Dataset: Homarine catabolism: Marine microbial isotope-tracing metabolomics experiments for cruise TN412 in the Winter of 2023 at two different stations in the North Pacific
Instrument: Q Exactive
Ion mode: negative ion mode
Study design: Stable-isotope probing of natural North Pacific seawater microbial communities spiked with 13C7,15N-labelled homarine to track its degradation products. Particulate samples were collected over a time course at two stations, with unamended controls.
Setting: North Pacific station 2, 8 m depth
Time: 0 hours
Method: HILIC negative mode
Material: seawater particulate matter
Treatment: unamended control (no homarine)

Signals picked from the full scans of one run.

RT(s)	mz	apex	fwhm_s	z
5	85.999	5.1e5	4	-
5	100.039	3.9e5	4	-
5	94.992	3.8e5	5	-
5	71.013	3.0e5	9	-
5	117.019	3.0e5	5	-
5	228.070	2.6e5	4	-
5	112.984	2.0e5	4	-
5	84.044	1.7e5	7	-
5	148.015	1.0e5	5	-
5	99.008	9.7e4	4	-
8	135.944	5.2e5	7	-
8	81.990	2.6e5	6	-
9	621.815	4.6e5	7	-
9	789.738	3.9e5	5	-
9	873.379	3.8e5	5	-
9	697.439	3.4e5	6	-
9	878.209	2.6e5	5	2
9	246.942	2.4e5	5	-
9	548.828	2.1e5	16	-
9	315.402	2.0e5	10	-
9	788.087	1.7e5	8	-
9	84.990	1.7e5	5	-
9	205.159	1.6e5	369	-
9	102.055	1.4e5	4	-
9	283.265	4.5e5	134	-
9	749.761	4.4e5	9	-
9	754.417	4.2e5	5	-
9	792.242	4.0e5	6	-
9	825.227	3.8e5	6	-
9	803.070	3.8e5	5	-
9	813.734	3.7e5	10	-
9	866.716	3.1e5	15	-
9	655.290	3.1e5	9	2
9	845.224	3.0e5	6	2
9	825.060	2.9e5	5	-
9	537.833	2.9e5	8	-
9	727.780	2.9e5	5	-
9	663.806	2.6e5	7	-
9	838.392	2.5e5	5	3
9	717.447	2.4e5	5	-
9	689.453	2.4e5	6	-
9	705.799	2.3e5	8	-
9	568.833	2.3e5	16	-
9	767.747	2.2e5	5	3
9	724.774	2.2e5	10	-
9	644.299	1.7e5	6	-
10	860.047	4.8e5	7	-
10	732.427	4.7e5	6	-
10	746.756	3.7e5	5	-
10	897.704	3.4e5	7	-
10	716.789	3.0e5	8	-
10	495.842	2.3e5	7	-
10	527.330	2.2e5	22	-
10	739.429	2.2e5	10	-
10	648.452	2.2e5	5	-
10	754.751	2.1e5	9	-
10	602.307	2.0e5	4	-
10	124.971	1.5e5	9	-
11	163.963	2.5e5	38	-
11	668.786	1.6e5	6	-
12	378.886	4.0e5	23	-
12	547.828	2.6e5	14	-
12	61.115	2.5e5	32	-
12	124.001	2.0e5	37	-
13	686.778	4.0e5	12	-
13	732.762	2.4e5	7	-
13	825.393	1.7e5	8	-
13	76.969	1.7e5	12	-
13	102.989	1.5e5	7	-
14	420.864	2.3e5	24	-
15	356.904	2.9e5	10	-
16	860.382	1.7e5	4	-
16	101.988	1.1e5	14	-
17	61.027	1.1e5	29	-
20	157.051	2.6e5	9	-
20	277.925	1.2e5	15	-
20	61.017	3.0e5	15	-
20	697.108	1.3e5	5	-
20	610.823	1.2e5	9	-
21	226.054	1.5e5	19	-
21	117.091	1.4e5	18	-
21	143.107	1.0e5	12	-
22	249.970	1.4e5	87	-
23	825.392	8.1e4	8	-
24	213.074	2.0e5	10	-
24	124.971	1.1e5	16	-
24	61.036	9.8e4	8	-
24	732.761	7.8e4	6	-
24	84.008	7.7e4	15	-
25	772.746	1.1e5	16	-
25	148.062	8.5e4	7	-
26	121.028	7.9e4	19	-
26	114.934	6.8e4	7	-
27	102.989	8.9e4	13	-
28	61.001	4.6e5	30	-
28	164.082	8.6e4	6	-
28	103.027	7.6e4	7	-
28	95.060	7.5e4	8	-
28	94.029	7.0e4	13	-
30	732.427	1.4e5	22	-
